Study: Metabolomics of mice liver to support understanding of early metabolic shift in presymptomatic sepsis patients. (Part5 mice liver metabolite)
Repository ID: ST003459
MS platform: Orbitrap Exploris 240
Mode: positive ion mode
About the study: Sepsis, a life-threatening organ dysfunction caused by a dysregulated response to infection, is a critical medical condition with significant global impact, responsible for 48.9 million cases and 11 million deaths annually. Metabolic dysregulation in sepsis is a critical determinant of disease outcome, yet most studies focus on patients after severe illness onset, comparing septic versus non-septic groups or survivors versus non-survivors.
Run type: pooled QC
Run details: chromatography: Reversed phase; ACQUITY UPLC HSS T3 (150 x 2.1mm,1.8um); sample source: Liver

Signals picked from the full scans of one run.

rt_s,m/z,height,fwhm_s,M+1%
6,283.900,1.2e5,17,-
7,264.873,9.1e5,12,8
7,104.963,7.2e5,14,-
7,159.982,1.3e5,7,-
7,262.878,1.2e5,10,-
7,145.953,1.2e5,13,-
8,263.889,5.9e5,13,12
8,135.969,4.2e5,61,-
8,282.883,4.0e5,11,-
8,148.973,1.5e5,11,-
9,281.899,2.8e5,10,-
9,73.969,4.5e5,57,-
11,80.049,3.3e5,22,-
13,120.957,9.6e5,21,-
13,79.956,5.7e5,18,-
13,96.982,2.5e5,28,-
14,81.954,2.8e5,25,-
14,173.029,2.3e5,22,-
14,98.980,1.3e5,28,-
15,159.013,7.2e5,33,-
15,138.967,2.0e5,24,-
16,131.118,1.2e5,62,-
28,431.819,1.5e5,35,23
29,89.964,6.0e5,28,-
36,400.800,1.7e5,46,22
50,89.964,7.5e5,22,-
50,462.825,1.3e5,33,-
51,176.972,2.3e5,44,-
55,204.220,5.9e5,3,12
55,119.959,1.7e5,6,-
55,306.145,1.2e5,3,-
55,265.145,1.2e6,3,10
55,303.148,1.2e6,3,11
55,293.119,8.0e5,3,12
55,112.112,4.8e5,6,9
55,449.078,3.5e5,3,20
55,259.143,2.6e5,3,-
55,296.117,1.9e5,3,-
55,297.115,1.8e5,3,-
55,85.089,1.3e5,3,-
57,75.092,3.9e5,3,-
57,147.163,2.5e5,3,-
57,119.959,1.6e5,9,-
58,118.086,7.7e5,11,-
58,208.087,6.3e5,4,7
58,172.992,1.7e5,47,-
58,246.090,1.6e5,4,9
59,248.090,3.3e5,5,8
61,101.008,8.6e5,3,12
61,105.003,6.1e5,4,12
61,132.998,5.7e5,3,12
61,218.984,4.7e5,2,25
61,130.965,4.5e5,3,-
61,216.951,4.2e5,2,-
61,232.923,3.1e5,4,-
61,148.976,2.8e5,4,-
61,102.970,2.7e5,4,-
61,248.901,2.7e5,4,-
61,234.961,2.7e5,2,-
61,114.988,2.3e5,3,-
61,232.999,2.3e5,2,-
61,116.986,2.1e5,3,-
61,249.949,1.8e5,4,15
61,151.009,1.7e5,4,-
61,147.014,1.6e5,4,-
61,250.933,1.6e5,4,-
61,86.009,1.4e5,3,-
61,218.186,1.4e5,3,-
61,257.944,1.4e5,3,-
61,137.029,1.3e5,4,-
61,89.107,5.1e5,3,-
61,73.084,1.8e5,3,-
61,125.953,1.6e5,3,-
64,115.087,1.4e6,3,5
64,70.065,7.3e5,3,-
64,247.038,1.5e5,3,-
64,155.079,5.9e5,4,-
64,177.061,4.3e5,2,-
64,84.081,3.7e5,5,-
64,129.102,1.5e5,7,-
65,191.077,1.1e6,3,-
65,171.053,9.6e5,3,-
65,193.035,8.9e5,3,-
65,185.069,7.4e5,3,-
65,90.977,6.7e5,3,-
65,158.922,4.9e5,2,-
65,142.948,4.4e5,2,-
65,120.966,3.2e5,3,-
65,158.964,2.6e5,3,-
65,224.028,2.2e5,4,-
65,283.019,2.1e5,4,-
66,174.896,8.5e5,3,-
66,84.911,3.9e5,3,-
66,156.042,2.9e5,3,-
66,298.993,2.3e5,3,-
66,86.909,1.3e5,3,-
66,142.026,1.6e5,3,-
66,234.145,1.6e5,4,-
66,261.037,1.3e5,5,-
67,161.128,9.6e5,3,-
67,213.098,9.0e5,3,-
67,270.120,3.5e5,3,-
67,98.984,3.1e5,3,-
67,173.021,2.9e5,3,-
67,303.214,2.6e5,2,-
67,243.026,2.4e5,4,-
67,107.053,1.9e5,3,-
67,204.134,1.7e5,3,-
67,144.102,1.3e5,2,-
68,88.039,8.7e5,3,-
68,148.004,8.3e5,3,-
68,133.061,7.7e5,3,-
68,163.978,7.2e5,3,-
68,95.060,3.2e5,3,-
68,191.139,2.9e5,3,-
68,74.024,2.2e5,3,-
68,83.060,2.1e5,4,-
68,87.055,2.0e5,3,-
68,196.968,6.4e5,3,-
68,275.171,5.4e5,4,-
68,116.034,3.6e5,3,-
68,157.074,3.2e5,3,-
68,262.140,2.6e5,4,-
68,127.021,2.3e5,3,-
68,304.956,2.2e5,3,-
68,197.952,1.8e5,3,-
68,90.054,1.7e5,3,-
69,367.139,1.2e6,3,-
69,86.096,1.1e6,4,-
69,206.055,8.0e5,4,-
69,185.071,6.1e5,3,-
69,216.063,6.1e5,3,-
69,125.000,3.9e5,3,-
69,283.998,2.7e5,3,-
69,193.082,1.7e5,3,-
69,172.992,1.7e5,13,-
69,198.053,1.2e5,3,-
70,175.144,9.9e5,3,-
70,248.160,4.3e5,5,-
70,290.100,3.2e5,3,-
70,291.166,2.0e5,3,-
70,84.044,9.3e5,2,-
70,189.980,6.6e5,3,-
70,163.071,1.9e5,3,-
71,148.080,1.4e6,5,8
71,101.071,6.0e5,5,-
71,560.079,4.2e5,5,-
71,170.058,3.5e5,3,-
71,326.108,3.2e5,3,-
71,115.039,1.3e5,4,-
72,194.058,5.5e5,3,-
72,169.058,4.5e5,3,-
72,185.032,4.2e5,3,-
72,179.055,2.1e5,3,-
72,119.118,1.3e5,3,-
72,227.114,1.4e6,4,12
72,74.060,1.3e6,4,-
72,85.028,5.1e5,3,-
72,431.088,2.9e5,2,-
72,177.087,2.8e5,4,-
72,247.058,2.1e5,3,-
72,332.193,2.0e5,4,-
72,151.048,1.5e5,4,-
72,152.032,1.5e5,3,-
73,116.071,5.3e5,3,-
73,284.135,4.6e5,2,-
73,158.092,4.5e5,3,-
73,204.098,4.1e5,3,-
73,257.124,4.0e5,4,-
73,132.066,3.1e5,4,-
73,178.107,2.2e5,3,-
73,176.116,2.2e5,3,-
73,221.077,1.8e5,4,-
73,130.097,1.6e5,3,-
73,76.076,1.5e5,2,-
73,187.071,1.3e5,3,-
73,210.134,1.2e5,3,-
74,276.155,1.2e6,3,-
74,124.087,8.1e5,3,-
74,127.039,7.3e5,4,-
74,153.092,7.3e5,3,-
74,162.076,6.3e5,3,-
74,97.028,5.3e5,3,-
74,154.134,5.3e5,3,-
74,382.043,4.9e5,3,-
74,358.035,3.5e5,3,-
74,360.235,2.8e5,3,-
74,305.182,2.7e5,3,-
74,247.985,2.4e5,3,-
74,125.001,1.7e5,3,-
74,109.028,1.5e5,3,-
74,191.066,1.4e5,3,-
74,99.044,1.4e5,7,-
74,271.104,1.3e5,4,-
74,261.119,1.2e6,3,-
74,207.098,7.0e5,2,-
74,407.076,5.4e5,3,-
74,294.148,5.4e5,3,-
74,216.098,5.2e5,3,-
74,217.082,5.2e5,3,-
74,250.122,3.5e5,5,-
74,391.102,3.1e5,3,-
74,355.032,2.8e5,3,-
74,415.053,2.8e5,3,-
74,275.171,2.4e5,3,-
74,69.034,2.3e5,4,-
74,406.079,1.5e5,3,-
74,405.051,1.2e5,3,-
75,160.097,1.4e6,3,-
75,162.113,3.7e5,2,-
76,175.058,1.0e6,3,-
76,161.128,3.4e5,3,-
76,144.102,2.3e5,3,-
76,90.091,1.5e5,4,-
76,233.063,5.5e5,5,-
76,289.162,1.9e5,5,-
77,237.181,9.4e5,3,-
77,156.042,3.8e5,3,-
77,205.082,2.6e5,3,-
77,132.102,2.0e5,10,-
78,89.964,5.9e5,5,-
78,203.081,1.7e5,10,-
78,166.053,7.7e5,3,-
78,176.103,3.6e5,2,-
78,159.076,3.4e5,4,-
78,249.037,3.0e5,5,-
78,325.113,1.4e5,2,-
79,262.103,2.8e5,5,-
79,146.081,2.7e5,3,-
79,210.097,2.3e5,4,-
79,228.108,1.8e5,2,-
79,360.150,1.6e5,3,-
80,168.087,7.2e5,3,-
80,150.076,2.5e5,3,-
80,189.016,1.9e5,3,-
80,133.050,1.8e5,3,-
80,259.086,1.3e5,2,-
80,260.053,1.4e6,3,10
80,104.071,1.4e6,2,-
80,186.076,1.2e6,3,10
80,222.097,9.5e5,3,-
80,177.087,5.5e5,2,-
80,147.076,4.9e5,3,-
80,138.055,4.0e5,3,-
80,168.066,3.6e5,3,-
80,144.065,2.0e5,11,-
80,201.087,1.8e5,3,-
81,184.073,5.1e5,5,-
81,130.086,1.3e5,3,-
82,69.034,4.8e5,3,-
82,170.092,4.1e5,3,-
82,276.167,3.8e5,3,-
82,370.074,3.5e5,3,-
82,303.178,1.9e5,2,-
82,115.037,3.4e5,5,-
82,144.102,3.2e5,3,-
83,69.137,9.5e5,3,-
83,73.969,5.1e5,27,-
83,192.979,5.1e5,5,-
83,341.331,4.8e5,2,-
83,168.044,3.2e5,3,-
83,114.055,2.7e5,4,-
83,118.943,2.5e5,18,-
84,332.274,1.5e6,2,-
84,85.028,1.2e6,3,-
84,163.110,1.1e6,3,-
84,172.166,7.2e5,3,-
84,111.148,4.6e5,3,-
84,88.076,4.0e5,19,-
84,203.086,4.0e5,6,-
84,191.102,2.1e5,3,-
84,119.959,2.0e5,15,-
84,275.135,1.8e5,3,-
84,184.094,1.3e5,3,-
84,72.937,1.2e5,6,-
84,279.191,3.1e5,3,-
84,248.124,2.2e5,5,-
84,560.079,1.7e5,3,-
84,146.937,1.2e5,19,-
85,188.176,5.2e5,3,-
85,129.066,1.6e5,2,-
86,138.055,4.6e5,2,-
86,235.092,3.3e5,3,-
86,247.042,1.9e5,2,-
86,150.076,1.5e5,2,-
87,304.162,9.3e5,3,12
87,76.076,2.9e5,3,-
87,325.113,1.1e6,5,15
87,365.105,9.4e5,3,-
87,381.079,3.8e5,3,16
87,278.128,3.3e5,3,-
87,145.050,1.7e5,5,-
87,342.140,1.2e5,3,-
88,222.097,7.2e5,5,12
88,161.092,5.6e5,3,-
88,458.187,4.6e5,3,-
88,221.113,2.3e5,3,-
88,205.082,2.1e5,3,-
88,98.060,1.7e5,3,-
88,210.089,1.6e5,2,-
88,231.134,1.6e5,2,-
89,215.995,6.2e5,3,-
89,175.071,1.4e5,3,-
90,173.042,7.8e5,3,-
90,465.169,2.6e5,2,-
90,120.066,2.5e5,4,-
90,150.076,2.0e5,4,-
90,586.195,1.9e5,5,-
90,115.087,1.3e5,2,-
91,168.066,9.4e5,3,10
91,260.053,5.4e5,4,10
91,168.087,3.4e5,3,-
91,126.055,2.8e5,4,-
91,176.128,8.5e5,3,-
91,89.964,6.7e5,6,-
91,69.045,6.0e5,38,4
92,269.117,5.4e5,2,-
92,177.956,1.8e5,27,-
92,286.114,1.8e5,2,-
92,192.123,1.7e5,3,-
93,147.076,9.3e5,3,-
93,87.044,9.3e5,2,-
93,162.076,7.0e5,3,-
93,143.081,6.9e5,2,-
93,133.074,6.0e5,3,-
93,134.027,5.9e5,2,-
93,317.193,4.4e5,2,-
93,162.956,4.1e5,5,-
93,218.150,3.4e5,2,-
93,252.144,3.2e5,4,-
93,188.128,3.1e5,3,-
93,104.071,3.0e5,3,-
93,102.055,2.9e5,3,-
93,161.092,2.8e5,2,-
93,481.014,2.4e5,2,-
93,97.028,2.3e5,3,-
93,186.112,2.0e5,3,-
93,187.071,1.9e5,3,-
93,88.022,1.8e5,3,-
93,163.940,1.7e5,3,-
93,278.128,1.5e5,4,-
93,333.188,1.3e5,2,-
93,111.055,1.3e5,4,-
93,304.162,1.3e5,3,-
93,130.050,1.3e5,4,-
93,115.963,1.3e5,163,-
93,159.946,1.2e5,23,-
93,220.118,1.2e5,3,-
93,219.097,7.8e5,2,-
93,191.103,7.8e5,3,-
93,201.087,7.0e5,3,-
93,157.061,5.0e5,3,-
93,276.119,4.9e5,3,-
93,218.114,3.7e5,3,-
93,298.151,2.8e5,2,-
93,148.060,2.6e5,3,-
93,200.103,2.3e5,3,-
93,172.992,1.9e5,24,-
93,203.103,1.8e5,3,-
93,250.086,1.5e5,3,-
94,255.145,6.2e5,3,-
94,277.089,1.4e5,3,-
95,210.061,5.6e5,3,-
95,102.091,3.3e5,3,-
95,215.016,1.9e5,3,-
95,169.097,1.8e5,3,-
95,193.064,1.3e5,4,-
96,237.090,1.8e5,3,-
96,132.102,5.5e5,3,8
96,521.106,4.9e5,3,23
96,292.018,3.2e5,4,15
96,284.015,1.3e5,2,-
96,302.026,1.3e5,3,-
97,277.103,5.8e5,4,10
97,259.092,4.2e5,4,-
97,252.078,2.8e5,3,-
97,171.076,1.8e5,4,-
97,268.052,1.2e5,3,-
98,246.091,1.2e5,4,-
98,144.065,1.2e6,3,6
98,84.044,3.2e5,10,-
98,116.107,2.3e5,4,-
99,217.118,2.5e5,4,11
99,175.108,1.5e5,4,-
100,288.228,2.1e5,4,-
101,251.070,1.2e5,4,-
101,117.959,1.3e6,5,-
101,188.115,1.4e5,3,17
102,74.096,7.9e5,10,9
102,80.049,4.4e5,7,-
102,260.172,1.4e5,3,-
103,89.964,6.4e5,13,-
104,141.066,1.3e6,3,8
104,248.113,3.3e5,3,11
104,189.123,3.0e5,4,-
104,248.160,2.3e5,4,-
104,190.144,1.7e5,4,-
104,95.060,1.3e5,4,-
105,73.969,3.4e5,4,-
105,204.147,2.2e5,4,-
